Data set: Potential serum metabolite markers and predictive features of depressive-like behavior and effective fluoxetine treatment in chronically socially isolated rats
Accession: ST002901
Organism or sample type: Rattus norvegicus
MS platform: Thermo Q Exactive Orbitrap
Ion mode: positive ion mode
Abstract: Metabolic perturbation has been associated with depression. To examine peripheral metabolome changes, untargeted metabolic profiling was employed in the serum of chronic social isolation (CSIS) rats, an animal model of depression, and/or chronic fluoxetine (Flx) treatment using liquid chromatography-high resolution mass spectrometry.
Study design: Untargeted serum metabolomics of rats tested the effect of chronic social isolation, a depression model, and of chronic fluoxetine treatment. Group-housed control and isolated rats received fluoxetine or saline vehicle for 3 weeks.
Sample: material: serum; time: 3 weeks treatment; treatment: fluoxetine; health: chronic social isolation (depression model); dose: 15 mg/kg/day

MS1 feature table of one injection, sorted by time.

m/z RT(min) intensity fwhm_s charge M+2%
226.0116 6.63 3.4e4 49 - -
149.0594 6.63 3.3e4 13 - -
103.1308 6.63 2.8e4 26 - -
184.0634 6.68 1.3e6 16 - -
224.0945 6.68 1.2e6 13 - -
116.0704 6.68 9.3e5 53 - -
166.0530 6.68 8.6e5 13 - -
200.1641 6.68 6.9e5 16 1 -
90.0548 6.68 5.7e5 123 - -
213.1228 6.68 5.3e5 20 1 -
139.1188 6.68 5.3e5 16 - -
456.3306 6.68 4.7e5 13 - -
303.0701 6.68 3.4e5 20 - -
130.1224 6.68 3.0e5 20 - -
370.3667 6.68 2.9e5 26 - -
213.9824 6.68 2.1e5 20 - -
188.1277 6.68 2.1e5 23 - -
139.0499 6.68 2.0e5 20 - -
127.0387 6.68 1.9e5 20 - -
435.2047 6.68 1.6e5 16 - -
88.1118 6.68 1.4e5 20 - -
115.0540 6.68 1.3e5 20 - -
162.0757 6.68 1.3e5 16 - -
139.9876 6.68 1.3e5 20 - -
236.0830 6.68 1.2e5 23 - -
114.0548 6.68 1.2e5 20 - -
325.0520 6.68 1.2e5 16 - -
144.0805 6.68 1.1e5 13 - -
257.1124 6.68 1.1e5 16 - -
197.0004 6.68 1.1e5 33 - -
140.0814 6.68 9.8e4 10 - -
141.1132 6.68 9.6e4 83 - -
367.3390 6.68 8.5e4 26 - -
321.1257 6.68 8.5e4 16 - -
122.0598 6.68 8.3e4 23 - -
296.1248 6.68 6.9e4 23 - -
117.0696 6.68 6.9e4 16 - -
144.1380 6.68 6.1e4 20 - -
155.1176 6.68 5.7e4 50 - -
334.2016 6.68 5.6e4 13 - -
306.0996 6.68 5.3e4 20 - -
130.0609 6.68 5.3e4 49 - -
103.0540 6.68 5.3e4 20 - -
174.9530 6.68 4.7e4 23 - -
141.9580 6.68 4.7e4 26 - -
230.1745 6.68 4.6e4 39 - -
216.0684 6.68 4.6e4 43 - -
356.3512 6.68 4.4e4 96 - -
169.9769 6.68 4.1e4 30 - -
181.1331 6.68 3.7e4 16 - -
168.1227 6.68 3.7e4 135 - -
391.3388 6.68 3.5e4 73 - -
169.0685 6.68 3.5e4 49 - -
143.0809 6.68 3.4e4 26 - -
224.9951 6.68 3.3e4 33 - -
121.0393 6.68 3.3e4 36 - -
141.0656 6.68 3.2e4 73 - -
162.1121 6.68 2.8e4 20 - -
201.0865 6.74 1.2e6 13 1 -
365.2423 6.74 1.1e6 13 - -
74.0599 6.74 1.0e6 20 - -
159.0760 6.74 8.0e5 13 - -
286.2004 6.74 6.1e5 13 - -
216.1589 6.74 5.4e5 13 - -
158.1172 6.74 2.7e5 13 - -
206.0446 6.74 1.3e5 13 - -
271.0916 6.74 9.1e4 26 - -
186.0591 6.74 7.2e4 13 - -
274.2005 6.79 5.5e5 17 1 -
308.1847 6.79 1.8e5 10 - -
210.1119 6.79 9.5e4 20 - -
214.1433 6.79 6.8e4 26 - -
156.1015 6.79 4.9e4 13 - -
229.1178 6.79 3.4e4 13 - -
302.3044 6.84 1.2e6 10 - -
302.2139 6.84 1.1e6 13 - -
776.5564 6.84 8.8e5 13 1 -
774.5408 6.84 3.7e5 10 - -
804.5880 6.84 2.9e5 10 - -
806.6036 6.84 2.8e5 10 1 -
458.1768 6.84 2.6e5 13 1 -
328.1019 6.84 7.2e4 10 - -
112.0754 6.84 4.5e4 13 - -
300.1984 6.90 8.7e5 13 - -
748.5257 6.90 7.8e5 13 1 -
780.5877 6.90 7.8e5 13 1 -
778.5718 6.90 5.3e5 13 1 -
808.6182 6.90 1.7e5 17 1 -
627.5332 6.96 1.4e6 17 1 14
724.5258 6.96 1.3e6 10 1 -
84.0572 6.96 1.2e6 24 - -
533.3244 6.96 8.6e5 14 - -
766.5358 6.96 6.2e5 10 1 -
298.1138 6.96 6.0e5 14 - -
340.1018 6.96 4.3e5 14 1 -
286.1522 6.96 3.8e5 14 - -
83.0649 6.96 3.6e5 17 - -
262.1278 6.96 3.6e5 17 - -
764.5204 6.96 3.0e5 20 - -
351.0159 6.96 1.9e5 14 - -
272.1848 6.96 1.7e5 23 - -
160.0965 6.96 1.6e5 14 - -
470.3834 6.96 1.5e5 14 - -
430.9726 6.96 1.4e5 17 - -
792.5514 6.96 1.3e5 20 1 -
244.1173 6.96 9.9e4 17 - -
794.5664 6.96 8.4e4 30 1 -
216.1226 6.96 5.1e4 83 - -
244.1902 6.96 4.8e4 20 - -
790.5334 6.96 3.8e4 17 - -
326.3774 6.96 3.7e4 24 - -
63.0440 6.96 3.0e4 20 - -
876.5575 7.01 9.1e5 17 1 -
740.5209 7.01 8.4e5 10 1 -
274.1828 7.01 7.3e5 14 - -
887.5614 7.01 6.3e5 17 1 16
152.0564 7.01 5.5e5 10 - -
599.5025 7.01 5.3e5 17 1 -
890.5726 7.01 2.3e5 14 1 -
728.5565 7.01 2.1e5 13 1 -
859.5307 7.01 2.1e5 20 1 -
625.5174 7.01 1.7e5 30 1 -
810.6333 7.01 9.4e4 17 1 -
613.5178 7.01 7.4e4 17 - -
653.5478 7.01 2.5e4 14 - -
442.3517 7.07 5.7e5 17 1 -
302.1953 7.07 3.8e5 13 - -
742.5352 7.07 3.7e5 13 1 -
702.5411 7.07 1.3e5 14 - -
438.3203 7.07 1.1e5 13 - -
468.3676 7.07 1.1e5 13 - -
242.0937 7.07 7.4e4 13 - -
744.5522 7.13 9.6e5 14 1 -
716.5204 7.13 8.3e5 10 1 -
301.1387 7.13 7.4e5 14 - -
444.3680 7.13 3.3e5 14 - -
248.1235 7.13 2.1e5 17 - -
231.0971 7.13 1.6e5 10 - -
730.5718 7.13 1.4e5 17 1 -
796.5833 7.13 1.4e5 20 1 -
108.0573 7.13 3.8e4 14 - -
852.5575 7.18 1.1e6 17 1 24
74.0963 7.18 9.9e5 30 - -
74.0599 7.18 8.5e5 20 - -
416.3361 7.18 8.1e5 13 - -
880.5885 7.18 7.9e5 20 1 17
575.5020 7.18 5.7e5 13 1 -
603.5335 7.18 5.0e5 17 1 -
116.1060 7.18 4.5e5 13 - -
414.3204 7.18 4.4e5 13 1 -
885.5464 7.18 4.2e5 17 1 -
275.1746 7.18 4.1e5 13 - -
330.2266 7.18 3.9e5 13 - -
258.1694 7.18 3.9e5 24 - -
440.3361 7.18 3.5e5 17 - -
134.0809 7.18 3.0e5 13 - -
718.5355 7.18 2.8e5 17 1 -
835.5306 7.18 2.7e5 17 1 -
192.1591 7.18 2.5e5 13 - -
198.1486 7.18 1.8e5 10 - -
601.5174 7.18 1.5e5 20 1 -
857.5141 7.18 1.4e5 17 1 -
704.5560 7.18 1.2e5 13 - -
83.0737 7.18 9.8e4 17 - -
758.6020 7.18 9.5e4 14 1 -
577.5161 7.18 8.8e4 13 - -
204.1227 7.18 8.0e4 26 - -
252.0781 7.18 5.4e4 17 - -
105.0445 7.18 5.3e4 26 - -
747.5688 7.18 4.9e4 20 - -
760.6170 7.18 4.2e4 13 - -
237.1590 7.18 3.8e4 17 - -
84.0806 7.24 1.3e6 50 - -
342.3357 7.24 6.1e5 43 1 -
386.2891 7.24 5.5e5 13 - -
267.1155 7.24 4.2e5 13 - -
366.3355 7.24 3.8e5 43 1 -
412.3051 7.24 2.3e5 13 - -
292.1571 7.24 2.2e5 16 - -
390.3356 7.24 2.1e5 23 - -
863.5618 7.24 1.8e5 17 1 -
87.0914 7.24 1.5e5 13 - -
85.0276 7.24 1.4e5 13 - -
129.1020 7.24 1.3e5 46 - -
772.5805 7.24 1.3e5 13 - -
368.3511 7.24 1.1e5 43 - -
100.1117 7.24 8.8e4 26 - -
124.0755 7.24 8.4e4 39 - -
883.5286 7.24 6.8e4 16 - -
384.3460 7.24 6.5e4 43 - -
130.0649 7.24 5.9e4 79 - -
198.1122 7.24 4.0e4 20 - -
123.0913 7.24 3.9e4 27 - -
133.0628 7.24 3.9e4 60 - -
812.6052 7.24 3.8e4 40 - -
134.0598 7.24 3.3e4 27 - -
120.0653 7.24 3.2e4 23 - -
388.3049 7.29 5.7e5 13 - -
202.1434 7.29 4.6e5 16 - -
318.1241 7.29 4.2e5 20 - -
384.2734 7.29 3.1e5 10 - -
154.0607 7.29 2.3e5 13 - -
83.0513 7.29 2.3e5 43 - -
70.0651 7.29 1.5e5 83 - -
192.0685 7.29 1.3e5 13 - -
294.0996 7.29 1.1e5 13 - -
568.2006 7.29 6.8e4 20 - -
269.1121 7.29 5.5e4 13 - -
369.3526 7.29 4.7e4 47 - -
82.0650 7.29 4.5e4 66 - -
203.1390 7.29 2.9e4 23 - -
245.1853 7.35 1.4e6 13 1 -
267.1446 7.35 1.3e6 13 - -
174.1234 7.35 9.0e5 16 - -
340.1018 7.35 5.1e5 16 - -
88.0755 7.35 4.1e5 46 - -
84.0441 7.35 3.0e5 129 - -
328.2110 7.35 2.8e5 13 - -
261.1227 7.35 2.2e5 13 - -
299.1381 7.35 1.5e5 16 - -
172.1328 7.35 1.3e5 13 - -
83.0393 7.35 1.2e5 26 - -
216.1590 7.35 1.0e5 13 - -
771.5695 7.35 9.9e4 16 - -
170.0808 7.35 9.6e4 26 - -
80.0494 7.35 9.1e4 103 - -
188.0703 7.35 6.1e4 20 - -
60.0807 7.35 5.0e4 33 - -
166.0529 7.40 1.4e6 13 - -
224.0947 7.40 1.3e6 13 - -
146.9800 7.40 7.9e5 149 1 -
364.1380 7.40 4.7e5 13 - -
360.2733 7.40 4.6e5 13 - -
186.1485 7.40 4.4e5 13 - -
316.2109 7.40 3.3e5 10 - -
174.1122 7.40 2.0e5 13 - -
139.9875 7.40 1.5e5 23 - -
83.0802 7.40 1.2e5 29 - -
109.5213 7.40 1.1e5 86 - -
168.1380 7.40 9.8e4 16 - -
228.1953 7.40 9.7e4 129 - -
154.0859 7.40 8.1e4 29 - -
127.0119 7.40 7.8e4 46 - -
201.9906 7.40 7.3e4 26 - -
213.9825 7.40 6.2e4 30 - -
110.0599 7.40 5.2e4 46 - -
124.0886 7.40 4.1e4 53 - -
720.5492 7.40 3.4e4 16 - -
85.0395 7.40 3.3e4 39 - -
402.3567 7.40 3.3e4 29 - -
84.0572 7.46 1.4e6 26 - -
173.0917 7.46 1.3e6 13 - -
84.0805 7.46 1.2e6 49 - -
118.1224 7.46 7.9e5 20 - -
233.1516 7.46 6.5e5 13 - -
832.5097 7.46 6.2e5 10 1 18
173.0806 7.46 5.0e5 10 - -
172.1691 7.46 1.5e5 13 - -
111.0200 7.46 1.0e5 56 - -
83.0721 7.46 8.4e4 43 - -
171.1377 7.46 7.6e4 36 - -
126.0217 7.46 7.0e4 13 - -
182.0089 7.46 4.4e4 89 - -
137.9981 7.46 4.2e4 20 - -
195.1125 7.46 4.1e4 20 - -
113.9632 7.46 3.0e4 26 - -
414.9776 7.51 6.5e5 13 1 -
335.0209 7.51 6.2e5 13 1 -
85.0281 7.51 4.3e5 13 - -
810.5255 7.51 2.3e5 10 - -
99.0915 7.51 2.3e5 10 - -
134.1172 7.51 1.9e5 10 - -
808.5086 7.51 1.9e5 10 - -
432.0044 7.51 1.8e5 13 - -
174.1485 7.51 1.6e5 13 - -
181.9878 7.51 1.5e5 39 - -
85.0669 7.51 1.5e5 69 - -
127.0863 7.51 9.8e4 39 - -
840.5701 7.51 9.4e4 16 - -
205.0168 7.51 7.6e4 59 - -
153.1019 7.51 7.3e4 26 - -
83.0434 7.51 5.5e4 63 - -
83.0457 7.51 5.2e4 89 - -
251.1845 7.51 4.5e4 36 - -
371.3143 7.51 3.6e4 46 - -
356.2421 7.57 1.6e6 13 - -
431.0961 7.57 3.0e5 20 - -
788.5412 7.57 2.7e5 13 1 -
484.3081 7.57 2.4e5 13 - -
258.1342 7.57 2.1e5 33 - -
413.1405 7.57 2.0e5 20 - -
194.1171 7.57 1.9e5 56 - -
125.0707 7.57 1.3e5 29 - -
368.4240 7.57 7.7e4 63 - -
287.2360 7.57 5.6e4 13 - -
186.9807 7.57 4.8e4 59 - -
81.0422 7.57 4.0e4 26 - -
332.2430 7.62 5.8e5 13 - -
459.2493 7.62 5.1e5 20 1 -
476.2758 7.62 5.1e5 23 1 -
146.0597 7.62 5.0e5 13 - -
184.1328 7.62 2.7e5 13 - -
302.1952 7.62 2.7e5 23 1 -
190.1432 7.62 2.5e5 10 - -
83.0679 7.62 2.5e5 50 - -
171.1488 7.62 2.1e5 73 - -
110.5215 7.62 1.4e5 26 - -
441.2387 7.62 1.3e5 20 - -
260.1122 7.62 1.2e5 16 - -
220.0997 7.62 1.2e5 16 - -
223.1062 7.62 9.1e4 26 - -
126.0659 7.62 8.8e4 20 - -
179.1175 7.62 8.8e4 23 - -
98.9839 7.62 5.8e4 13 - -
109.0758 7.62 5.2e4 16 - -
140.0105 7.62 4.7e4 59 - -
214.1434 7.62 4.5e4 16 - -
209.1380 7.62 3.6e4 23 - -
74.0963 7.67 1.2e6 43 1 -
123.1165 7.67 3.7e5 13 - -
200.1276 7.67 3.0e5 13 - -
435.2495 7.67 2.4e5 20 - -
156.0652 7.67 2.0e5 20 - -
195.1224 7.67 1.5e5 63 - -
330.2263 7.67 1.4e5 13 - -
152.0703 7.67 9.6e4 53 - -
83.0483 7.67 9.3e4 23 - -
60.0557 7.67 9.2e4 33 - -
132.0554 7.67 9.1e4 152 - -
339.1358 7.67 5.5e4 36 - -
117.0737 7.67 5.3e4 43 - -
169.0967 7.67 3.4e4 29 - -
222.0966 7.73 1.4e6 13 - -
186.0756 7.73 1.1e6 13 - -
123.0550 7.73 9.4e5 59 1 -
144.0652 7.73 7.9e5 13 - -
138.0546 7.73 7.7e5 13 - -
128.0703 7.73 5.8e5 16 - -
356.1328 7.73 5.6e5 13 - -
311.1592 7.73 5.5e5 13 - -
130.1588 7.73 5.3e5 66 1 -
156.1016 7.73 3.8e5 13 - -
123.0852 7.73 3.7e5 63 - -
72.0807 7.73 3.6e5 56 - -
259.9295 7.73 3.4e5 16 - -
264.1257 7.73 3.4e5 10 - -
244.0784 7.73 2.9e5 13 - -
452.2757 7.73 2.9e5 20 1 -
168.0651 7.73 2.6e5 20 - -
257.9315 7.73 2.5e5 16 - -
114.0911 7.73 2.2e5 93 - -
69.0447 7.73 1.8e5 40 - -
150.0547 7.73 1.7e5 49 - -
180.1015 7.73 1.7e5 26 - -
284.3303 7.73 1.6e5 119 - -
216.9050 7.73 1.5e5 13 - -
417.2386 7.73 1.5e5 16 - -
83.0804 7.73 1.4e5 43 - -
124.0391 7.73 1.4e5 103 - -
218.9030 7.73 1.4e5 13 - -
94.0650 7.73 1.3e5 13 - -
88.1118 7.73 1.1e5 63 - -
142.0860 7.73 9.3e4 36 - -
111.0551 7.73 8.7e4 59 - -
89.5064 7.73 7.9e4 59 - -
274.1640 7.73 7.6e4 16 - -
170.1172 7.73 7.0e4 59 - -
180.0653 7.73 6.7e4 46 - -
96.0441 7.73 6.3e4 16 - -
168.1226 7.73 5.7e4 46 - -
428.2757 7.73 5.2e4 13 - -
239.1482 7.73 5.0e4 211 - -
152.1068 7.73 4.4e4 20 - -
71.0127 7.73 3.5e4 69 - -
130.1224 7.78 6.6e5 13 - -
494.3589 7.78 6.2e5 10 - -
130.0860 7.78 4.6e5 63 - -
73.0759 7.78 4.0e5 13 - -
188.1276 7.78 3.1e5 13 - -
158.1172 7.78 2.4e5 16 - -
136.0755 7.78 3.6e4 20 - -
304.2107 7.84 1.1e6 13 - -
367.1489 7.84 8.8e5 13 1 -
231.1697 7.84 7.3e5 10 - -
141.1019 7.84 1.1e5 37 - -
60.0807 7.84 5.3e4 33 - -
143.1176 7.89 1.4e6 13 - -
83.0579 7.89 1.3e6 43 - -
110.0198 7.89 1.2e6 59 - -
263.0950 7.89 5.5e5 13 - -
371.3253 7.89 3.5e5 13 - -
361.2725 7.89 2.6e5 17 - -
184.9851 7.89 1.8e5 63 - -
109.0222 7.89 1.2e5 53 - -
183.9883 7.89 9.0e4 60 - -
157.0056 7.89 7.3e4 66 - -
169.9769 7.89 7.3e4 53 - -
106.0524 7.89 5.0e4 234 - -
132.5310 7.89 4.8e4 69 - -
159.1237 7.89 4.4e4 56 - -
